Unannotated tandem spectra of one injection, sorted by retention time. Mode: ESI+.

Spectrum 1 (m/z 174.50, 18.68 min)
53.0372 18
55.0547 18
65.0377 17
72.0439 18
73.0640 19
77.0376 53
91.0540 25
105.0335 56
105.0672 26
107.0482 34
133.0654 21
135.0411 48
135.1055 24
149.0215 58
149.1129 16
150.0366 17
156.0836 17
158.1550 100
159.0849 16
163.0407 30
163.0779 19
170.0944 34

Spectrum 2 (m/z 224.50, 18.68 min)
73.0642 15
91.0519 15
119.0834 17
121.0623 15
128.0616 19
131.0836 15
133.1010 16
145.0996 18
149.0217 100
159.0642 24
161.0959 28
165.0550 44
175.1446 16
177.0523 27
195.1288 17
205.1577 95
206.1599 26
207.1713 22
217.1050 31
219.1791 19
220.1804 36
222.1137 15

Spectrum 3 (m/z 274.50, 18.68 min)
57.0689 4
121.0279 5
149.0228 100
150.0251 15
161.0950 4
201.0483 3
205.0868 7
235.1690 3
256.3009 9
270.2807 5
270.3150 5

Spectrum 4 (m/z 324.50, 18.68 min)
91.0545 7
105.0348 23
112.8952 13
114.8953 5
131.0869 7
147.0806 27
163.0767 100
164.0818 11
175.1128 5
199.1730 6
212.2382 6
249.2167 5
279.2341 8
295.2359 6
304.2354 7
304.3014 34
305.3059 16
307.2412 7
308.2158 5
313.2423 6
315.2379 5
317.1183 10

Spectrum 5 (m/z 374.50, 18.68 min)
57.0700 5
85.0286 8
101.0959 3
105.0339 14
149.0246 9
163.0768 100
164.0797 14
199.0745 26
227.1295 4
257.0734 15
271.1580 6
299.1636 38
300.1663 7
341.2717 4
343.1566 8
344.1615 4
351.1944 3
355.0715 4
357.3022 3
364.2719 4
365.1389 18
366.1390 5

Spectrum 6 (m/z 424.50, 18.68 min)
85.0285 18
199.0719 7
299.1585 10
315.1781 8
341.2701 9
383.2836 6
384.2947 6
387.2031 8
391.2933 7
399.2506 20
400.2532 15
400.3425 100
401.2527 11
401.3448 48
402.3466 12
403.2312 7
408.2831 6
409.2875 7
410.3011 21
411.2519 10
421.2345 24
422.2399 12

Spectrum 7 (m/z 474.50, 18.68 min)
59.0585 34
147.0670 35
184.0726 58
341.0148 97
342.0205 35
419.3147 29
429.0889 64
430.0923 46
437.3223 28
441.2949 35
445.1226 100
446.1273 51
447.1192 40
447.3389 29
450.3601 32
457.2944 57
461.3187 32
463.3215 41
464.2968 29
465.2615 80
471.3290 60
472.3407 39

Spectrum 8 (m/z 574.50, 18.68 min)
341.3039 40
512.4166 22
550.3558 24
550.6295 49
551.6364 25
553.3163 100
554.3215 55
555.3162 39
559.3822 36
559.4744 30
560.3107 40
561.3266 58
561.4911 27
562.3415 30
563.3338 76
564.3461 30
564.4394 42
565.3250 76
567.1489 34
567.3239 44
569.4230 25
571.3555 25

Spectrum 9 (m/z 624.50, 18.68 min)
221.0843 17
281.0536 13
341.3089 29
342.3106 13
355.0703 59
356.0701 27
556.4406 15
583.3315 25
600.4337 14
603.4096 22
605.3455 17
610.1879 100
611.1907 52
612.1832 52
613.1874 22
615.4446 18
616.1789 26
617.1833 14
619.3854 21
620.4434 82
621.4418 30
622.4329 15

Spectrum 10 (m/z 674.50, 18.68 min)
184.0732 66
341.0165 19
355.0734 31
429.0877 67
430.0882 17
577.3615 17
600.4635 29
647.4302 20
649.4357 17
652.4495 16
656.3425 21
657.3748 30
660.4003 30
661.4162 16
662.4218 22
663.4473 27
664.4595 100
665.3840 23
665.4570 39
666.4606 18
667.3981 15
670.4020 21

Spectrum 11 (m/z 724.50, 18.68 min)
184.0739 70
185.0760 6
381.1119 7
644.4987 7
682.4548 6
701.3563 5
701.5612 19
702.3870 5
702.5654 7
703.5731 100
704.4470 7
704.5759 47
705.5928 13
706.5739 6
708.4944 23
709.4702 19
710.4025 5
713.4557 5
715.4172 8
717.5615 13
719.4103 6
722.5092 5

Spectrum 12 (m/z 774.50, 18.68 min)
184.0729 40
281.0538 38
421.2376 41
437.2073 83
752.4934 79
754.4521 38
754.5842 40
755.4998 71
756.4629 36
758.2346 100
758.5527 62
759.2225 82
759.5610 38
760.2207 48
760.5311 32
761.2018 51
761.3771 56
763.4944 46
769.5649 34
771.2468 45
771.4691 38
772.5382 39

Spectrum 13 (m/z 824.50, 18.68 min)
184.0735 19
399.2541 23
421.2368 26
425.1742 20
437.2047 100
801.5720 43
802.3228 21
802.5989 24
803.5875 23
810.5471 25
811.3869 17
811.5160 23
812.5026 31
814.4779 17
815.7101 22
816.5280 20
816.5871 15
817.3878 19
817.4562 18
818.4823 15
821.4829 18
822.4788 25

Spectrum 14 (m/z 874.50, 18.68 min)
664.4430 34
666.4943 29
678.3745 38
850.5773 45
851.4689 50
851.6013 30
852.5806 58
854.5901 46
855.5911 50
856.5431 38
857.4427 30
858.5218 55
860.5815 38
862.5970 100
863.5827 34
865.4763 45
865.5410 52
866.5715 45
867.5246 31
868.5516 40
869.5268 45
870.5204 41

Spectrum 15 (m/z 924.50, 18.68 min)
627.5370 34
634.4321 26
692.3793 25
694.3737 32
696.3845 26
750.3503 46
754.3461 23
800.3423 21
814.2852 25
824.2541 30
901.4482 23
905.5310 29
906.2932 33
906.6251 22
909.5455 28
911.5070 26
917.4171 31
918.6023 100
919.5968 54
920.6194 24
921.5125 25
922.0016 48

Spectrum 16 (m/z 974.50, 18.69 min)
618.4443 25
620.4282 22
708.3603 29
768.3082 42
898.2109 45
900.1847 44
902.1909 42
916.1771 24
918.1957 23
953.6118 31
954.5196 28
958.1750 33
959.6080 41
960.5989 34
961.2856 28
962.1653 37
962.3459 22
962.6095 100
966.5967 73
967.5616 33
970.2085 34
972.1021 42

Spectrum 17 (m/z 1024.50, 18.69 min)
548.3292 42
692.3778 48
694.3859 27
741.5469 33
750.3724 44
782.3146 28
804.2623 40
956.1491 28
986.1480 44
1002.0974 57
1003.4256 38
1003.6179 32
1006.6467 70
1007.6459 51
1008.0814 39
1008.5901 45
1012.5587 32
1013.0441 32
1013.5521 32
1014.4650 32
1014.8830 100
1015.6663 51

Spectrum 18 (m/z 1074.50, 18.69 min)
112.8942 24
437.2121 26
560.3206 25
741.5128 23
742.5130 29
958.1707 49
980.1790 26
1045.6062 20
1052.9484 27
1056.0530 20
1056.3330 27
1058.7625 20
1059.5208 48
1060.5343 48
1063.1508 41
1064.5197 48
1065.5419 27
1067.5764 76
1067.7931 100
1068.5497 34
1071.5663 34
1072.6344 80

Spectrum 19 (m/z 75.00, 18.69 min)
53.0013 11
53.0395 4
54.0047 4
56.0476 5
58.0296 4
59.0488 100
60.0537 12
60.0790 5
61.0309 9
69.0433 21
70.0674 5
72.0435 3
72.0802 9

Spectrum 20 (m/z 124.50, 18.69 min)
55.0535 9
58.0644 67
59.0481 58
59.0722 25
65.0377 27
70.0632 9
72.0800 24
73.0645 41
77.0381 19
78.0307 8
89.0599 13
91.0540 14
93.0591 11
108.0784 11
109.0102 15
114.0909 16
117.0568 10
118.0852 100
119.0889 13
121.0287 25
121.0967 12
122.0971 24

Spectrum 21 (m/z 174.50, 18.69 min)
73.0639 12
77.0378 18
79.0538 13
91.0537 11
102.0926 14
105.0322 39
105.0669 17
107.0473 11
107.0802 15
112.8937 11
130.0627 18
131.0826 11
134.0980 15
135.0434 33
135.0999 23
149.0221 53
151.1065 11
158.0937 12
158.1530 100
161.0954 22
163.0401 11
163.0744 24

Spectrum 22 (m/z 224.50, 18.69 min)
91.0531 21
105.0671 10
129.0716 15
135.1162 11
141.0012 11
145.1025 19
149.0237 100
158.0276 14
159.0629 37
161.0971 37
165.0548 25
173.0883 12
177.0533 14
177.1277 20
203.1075 11
205.1597 79
207.1636 18
217.1062 22
217.1613 10
219.1767 16
220.1813 29
222.1108 14

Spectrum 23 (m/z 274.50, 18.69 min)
57.0689 5
149.0232 100
150.0267 15
161.0954 4
205.0854 9
235.1687 4
249.1910 3
256.2997 12
270.2828 4
270.3146 8
271.2788 3

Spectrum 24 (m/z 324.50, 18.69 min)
91.0505 7
98.9820 7
105.0316 24
112.8912 9
114.8913 6
131.0803 9
147.0789 28
148.0812 7
151.0922 7
163.0736 100
164.0774 15
175.1100 10
185.1205 6
197.9254 6
304.2961 39
305.0954 6
305.2170 7
305.3014 13
306.2527 7
312.3360 7
313.2372 14
317.1105 7

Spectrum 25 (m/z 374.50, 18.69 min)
57.0701 6
85.0287 7
101.0960 7
105.0336 13
143.0112 4
149.0233 9
163.0763 100
164.0794 20
193.1022 4
199.0740 36
227.1291 4
257.0748 16
271.1556 5
299.1633 53
300.1656 8
329.2464 4
341.2701 5
343.1562 6
347.2604 4
351.1903 4
355.2882 4
365.1349 15

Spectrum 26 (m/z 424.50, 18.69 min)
85.0272 17
199.0682 12
271.1549 10
299.1628 7
300.1645 10
315.1787 7
341.2691 7
383.2782 9
387.2062 8
399.2489 32
400.2521 17
400.3410 100
401.2566 9
401.3444 54
402.3440 11
409.1836 7
409.2782 7
410.3006 13
411.2503 9
411.3081 10
413.2657 8
421.2305 24

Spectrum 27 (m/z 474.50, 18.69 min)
59.0593 37
147.0664 28
184.0734 30
341.0181 74
342.0193 22
399.2587 30
427.3228 21
429.0947 32
429.3330 21
445.1232 55
446.1254 31
457.3035 41
458.3180 22
459.2994 25
461.2645 22
461.3302 37
463.3329 28
465.2620 100
466.2778 34
467.2697 21
471.3322 43
472.3463 40

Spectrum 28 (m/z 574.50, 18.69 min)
341.3029 41
512.4104 22
550.6285 42
551.2228 17
551.6331 31
553.3109 100
554.3263 39
555.3251 29
556.4443 25
559.3804 45
559.4702 29
560.3220 22
561.3168 34
561.4778 26
562.3215 38
563.3304 49
564.4301 31
565.3271 42
567.1301 20
569.4232 24
570.3312 16
571.4332 17

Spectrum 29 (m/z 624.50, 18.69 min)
221.0828 17
341.3013 41
355.0674 65
356.0655 26
357.0657 21
533.3548 14
583.3205 23
603.4067 15
605.3616 15
608.3905 18
609.4407 18
610.1835 100
611.1830 63
611.3298 17
612.1785 47
613.1816 15
614.1818 14
615.4431 35
616.1754 42
619.3956 13
620.4347 84
621.4323 41

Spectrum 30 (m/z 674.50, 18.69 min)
184.0707 69
355.0712 21
429.0818 56
430.0883 27
431.0897 20
600.4608 34
647.4301 36
651.2827 28
652.4086 19
653.3864 24
654.3916 20
655.3220 22
662.4322 19
663.4260 31
664.2835 19
664.4523 100
665.3748 28
665.4812 22
667.4125 21
671.3479 39
671.4199 24
672.3978 26

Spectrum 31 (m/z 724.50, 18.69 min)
184.0741 67
185.0743 8
381.1162 15
382.1221 6
437.2093 6
644.4882 11
645.4957 6
666.4799 7
701.5564 17
702.5308 9
703.3772 7
703.5730 100
704.5757 47
705.5770 8
708.4879 19
709.4770 12
710.4732 6
714.5495 6
715.4567 8
717.4541 6
717.5535 10
718.5710 10

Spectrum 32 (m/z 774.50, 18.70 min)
421.2359 55
437.2083 64
438.2110 25
503.1065 21
677.2555 25
735.4569 26
751.4618 50
752.5033 55
753.4394 35
754.5116 38
755.5263 21
756.4944 59
758.2338 100
759.2226 58
759.4053 26
760.2115 34
760.5716 51
762.6037 24
765.5187 53
767.4319 49
771.3723 21
772.2848 37

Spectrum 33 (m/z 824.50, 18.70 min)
184.0757 14
399.2522 39
409.1854 18
421.2315 69
422.2298 15
437.2090 100
438.2097 33
439.2079 20
802.5923 13
804.5523 14
810.5946 13
811.5743 15
813.5107 16
814.4075 18
814.5657 13
816.4432 13
816.5531 24
817.4875 28
818.4782 22
819.4879 16
820.4976 18
822.4847 12

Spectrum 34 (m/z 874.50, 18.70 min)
465.2768 37
600.4885 29
671.4258 35
734.3789 37
736.3436 28
850.5934 38
851.4675 100
852.5793 70
853.4697 33
857.4344 30
857.5585 35
859.4244 50
860.5200 37
861.5135 45
862.5003 44
862.5729 47
862.6234 37
863.6213 33
866.5312 37
867.5213 49
870.5099 33
871.4810 35

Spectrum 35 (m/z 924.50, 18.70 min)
438.2091 24
627.5211 41
636.4357 24
690.3729 35
694.3743 33
696.3662 27
708.3234 21
708.3821 20
710.3469 27
768.3060 25
822.3021 32
826.2661 27
903.4679 23
904.5753 36
906.2389 32
906.5335 33
908.2691 26
909.3931 31
909.5326 22
918.6008 100
919.5918 38
922.0208 34

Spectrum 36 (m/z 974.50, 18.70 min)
674.4055 59
692.3987 58
694.3925 40
696.3730 50
708.3550 40
826.2679 60
848.2088 49
867.2297 50
898.2441 65
902.2093 85
904.1803 43
916.2217 46
918.1762 57
953.5512 41
960.5151 41
962.1631 85
962.6478 100
963.4396 41
964.1989 62
966.1519 41
967.1722 62
969.2227 47

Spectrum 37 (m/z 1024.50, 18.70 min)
437.2200 37
560.3197 33
930.1737 23
966.9422 43
974.1211 31
976.1411 29
1002.4327 29
1003.4837 44
1004.5084 29
1006.6609 100
1008.3480 34
1008.9041 44
1010.1220 24
1010.6203 44
1011.1289 46
1014.0291 39
1014.4650 24
1015.5448 24
1016.7077 54
1019.4067 22
1020.4688 29
1022.8214 24

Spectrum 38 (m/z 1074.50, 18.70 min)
677.2755 48
986.1480 48
992.0959 71
1050.6400 66
1050.8964 50
1053.8716 59
1054.6305 100
1055.6904 100
1055.9703 40
1056.6267 100
1062.9435 46
1064.5881 47
1065.4128 33
1066.5378 47
1067.6727 33
1068.0419 33
1068.5819 53
1069.6024 33
1069.6394 33
1071.6237 93
1072.4633 60
1072.6899 50

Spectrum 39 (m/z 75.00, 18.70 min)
51.0235 3
53.0009 12
53.0382 6
57.0510 4
58.0640 4
59.0483 100
60.0452 16
60.0784 11
61.0257 8
65.0372 4
68.0513 3
69.0431 29
70.0647 11
72.0443 6
72.0791 6

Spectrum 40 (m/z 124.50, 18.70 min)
58.0642 29
59.0483 34
59.0716 12
65.0371 15
72.0807 10
73.0636 26
77.0370 10
78.0349 6
81.0722 7
89.0625 8
91.0525 9
93.0596 7
95.0828 6
100.0743 8
107.0685 12
108.0789 12
114.0886 18
118.0847 100
119.0866 9
120.0769 11
121.0262 14
122.0940 14

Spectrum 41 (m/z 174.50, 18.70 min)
73.0651 16
77.0402 17
91.0546 19
93.0679 16
102.0914 18
105.0347 46
107.0498 15
121.0774 18
130.0643 16
131.0823 14
133.0626 17
135.0430 51
135.1031 15
149.0227 52
152.1447 25
158.0968 31
158.1535 100
159.1598 16
161.0962 26
163.0376 28
163.0760 22
170.0980 20

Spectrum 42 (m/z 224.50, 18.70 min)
57.0704 15
73.0640 17
93.0685 14
121.0650 16
129.0692 27
133.0985 16
145.1000 18
149.0235 84
159.0668 23
161.0961 64
165.0562 13
173.0811 16
177.1276 20
203.1110 19
204.1482 14
205.1590 100
206.1640 14
207.1721 23
217.1045 32
219.1774 21
220.1837 47
222.1133 16

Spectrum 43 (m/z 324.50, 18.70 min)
91.0531 6
95.0840 4
98.9839 5
105.0321 23
112.8941 6
131.0842 5
147.0796 20
163.0744 100
164.0776 12
175.1111 5
212.2348 6
263.2321 4
304.2982 27
305.2475 5
305.3044 5
307.2380 5
313.2367 9
317.1198 10
317.2064 5
319.1148 4
320.2954 5
321.2431 4

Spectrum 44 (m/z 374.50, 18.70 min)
57.0687 7
85.0270 8
101.0944 9
105.0316 14
143.0079 5
149.0215 12
163.0739 100
164.0779 14
199.0719 55
200.0757 4
257.0722 18
271.1533 7
299.1606 74
300.1643 13
329.2465 5
341.2683 6
343.1514 7
355.0733 5
355.2824 6
365.1346 15
366.1408 6
372.3405 4

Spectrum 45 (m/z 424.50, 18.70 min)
85.0288 16
199.0725 21
271.1571 8
299.1624 22
300.1653 15
315.1829 7
341.2697 10
383.2875 7
387.2061 7
399.2527 51
400.2554 30
400.3427 100
401.2523 18
401.3449 51
402.3554 7
403.2315 8
408.2871 9
409.1924 9
410.3017 16
411.2474 12
421.2320 47
422.2355 13

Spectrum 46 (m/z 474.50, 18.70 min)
59.0605 51
147.0678 33
177.1149 25
184.0747 44
221.0860 33
227.2019 28
341.0200 100
342.0215 32
429.0877 44
430.0942 30
437.3266 25
443.3102 38
445.1242 94
446.1261 46
447.3413 32
457.3003 60
463.3495 30
465.2686 67
465.3559 35
466.2679 29
471.3355 47
472.3527 36

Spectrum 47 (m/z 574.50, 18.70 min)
341.3034 73
512.4218 30
550.6272 70
551.6273 41
553.3148 100
554.3176 61
555.3228 39
559.3891 36
559.4685 47
560.3124 50
561.3151 79
561.4859 37
562.3185 45
563.3368 70
564.4366 49
565.3218 39
566.4357 29
567.1453 29
569.4327 44
570.3690 31
571.3389 51
572.3541 32

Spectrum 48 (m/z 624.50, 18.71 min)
221.0831 22
281.0514 14
341.3023 34
342.3068 15
355.0706 59
356.0735 22
357.0697 15
583.3228 20
605.3765 16
607.3634 15
609.3749 11
610.1829 100
611.1880 58
612.1788 37
613.1827 22
615.4415 15
616.1781 24
617.1766 11
617.3799 14
618.4418 14
620.4312 62
621.4371 21

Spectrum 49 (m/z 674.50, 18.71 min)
184.0748 81
341.0176 28
355.0678 26
429.0899 53
431.0889 25
617.1902 30
651.4086 33
653.4198 22
654.4445 22
655.3654 25
656.3279 23
658.3493 26
659.3953 29
660.4393 28
661.3851 63
663.4427 37
664.4579 100
665.4110 21
665.4675 68
666.4046 25
671.3056 22
674.5014 27

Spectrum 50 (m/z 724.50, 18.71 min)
184.0723 70
185.0748 7
437.2136 6
680.4573 7
682.4489 6
701.5591 19
702.5654 9
703.5729 100
704.5770 57
705.4363 10
705.5714 13
708.4833 30
709.4125 9
709.4814 9
710.4448 8
711.4680 6
712.3791 8
712.4861 10
715.3298 6
716.3625 6
716.4845 9
717.5571 14

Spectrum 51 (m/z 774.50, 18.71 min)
399.2493 20
421.2305 50
437.2014 100
438.2083 30
688.5193 25
750.4622 20
752.5109 51
753.5179 31
754.3560 20
755.5238 24
757.5062 18
758.2217 60
758.5547 17
759.2260 31
759.5256 25
760.2004 21
761.2084 24
763.3939 23
763.4615 19
765.4373 18
765.5287 19
767.5742 31

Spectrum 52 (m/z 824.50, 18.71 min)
399.2459 47
400.2520 14
421.2319 41
425.1658 10
437.2046 100
438.2106 23
439.2034 13
800.5758 7
801.4092 7
801.5604 9
802.5842 11
803.5857 13
809.4485 12
810.4750 10
814.5302 11
815.5263 8
816.5405 14
817.4614 10
818.4890 9
819.4728 8
820.4892 10
821.4960 10

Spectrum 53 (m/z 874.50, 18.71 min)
546.3250 31
603.5303 27
618.4482 30
632.4221 25
634.4299 39
676.4056 32
677.2454 31
805.0845 25
850.5808 45
851.4850 64
852.4913 100
852.6048 31
853.5114 26
857.5471 39
862.6161 57
866.5206 29
866.5854 29
867.5759 42
868.1667 26
871.4176 44
871.5566 24
872.5157 42

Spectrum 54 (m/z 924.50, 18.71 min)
627.5377 37
690.3873 35
694.3849 39
706.3672 25
708.3418 29
712.3846 34
752.3149 28
768.3099 32
821.3340 25
826.2773 38
901.4351 26
903.5266 26
906.5295 36
908.2814 28
909.5299 57
913.4875 26
916.6178 29
918.5967 100
919.5239 28
920.6239 61
922.0242 67
924.4896 29

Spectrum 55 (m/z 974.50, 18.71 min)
542.5347 46
634.4160 48
692.3771 60
694.3798 63
710.3589 61
824.2517 52
842.2852 55
846.2357 66
898.2113 51
914.2003 83
916.1682 54
930.1684 57
954.1586 47
954.6025 79
958.1630 58
959.5037 91
962.6188 100
963.5273 76
963.6287 50
966.3024 59
967.3650 53
972.1293 77

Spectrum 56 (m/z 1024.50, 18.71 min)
112.8952 43
632.3901 57
731.2929 46
940.1682 43
962.1714 44
1001.1472 54
1002.3132 45
1003.3720 36
1005.4812 36
1006.5114 90
1006.6783 63
1007.6229 36
1010.1887 36
1010.5927 36
1011.5626 36
1012.4072 36
1013.1622 36
1015.5667 54
1016.4734 36
1017.6173 45
1020.5943 100
1021.9920 55

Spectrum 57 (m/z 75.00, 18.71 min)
53.0035 20
53.0392 4
56.0522 5
58.0644 4
59.0505 100
60.0479 7
61.0282 5
69.0464 24
70.0655 10
72.0811 4
73.0636 3

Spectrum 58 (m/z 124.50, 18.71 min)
55.0521 9
58.0636 63
59.0484 38
59.0715 24
61.0261 12
65.0385 20
66.0410 7
72.0791 25
73.0636 17
77.0368 11
79.0545 9
91.0523 14
93.0576 9
103.0505 11
106.0658 13
108.0786 17
109.0107 8
118.0850 100
119.0853 16
121.0275 10
121.0879 10
122.0937 11

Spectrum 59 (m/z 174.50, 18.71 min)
73.0646 21
77.0379 26
93.0616 14
105.0343 15
105.0695 27
107.0498 21
117.0633 16
121.0283 20
133.0679 16
135.0442 46
135.1047 22
149.0241 66
151.1145 17
152.1423 18
158.0968 27
158.1552 100
161.0987 21
162.1050 15
163.0403 21
163.0773 22
163.1255 15
170.0971 20

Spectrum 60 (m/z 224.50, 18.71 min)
69.0692 12
77.0370 12
91.0523 14
109.0985 12
133.1033 15
137.0914 19
140.9992 24
149.0213 73
159.0651 22
161.0942 25
165.0544 17
173.0792 12
177.0543 18
177.1272 12
205.1584 100
206.1593 14
207.1679 13
214.0897 16
217.1008 20
219.1735 15
220.1795 33
222.1111 14

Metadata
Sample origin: Homo sapiens
Acquired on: TripleTOF 5600+
Material: serum
Method: SWATH positive mode
Clinical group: NASH with hepatocellular carcinoma
Title: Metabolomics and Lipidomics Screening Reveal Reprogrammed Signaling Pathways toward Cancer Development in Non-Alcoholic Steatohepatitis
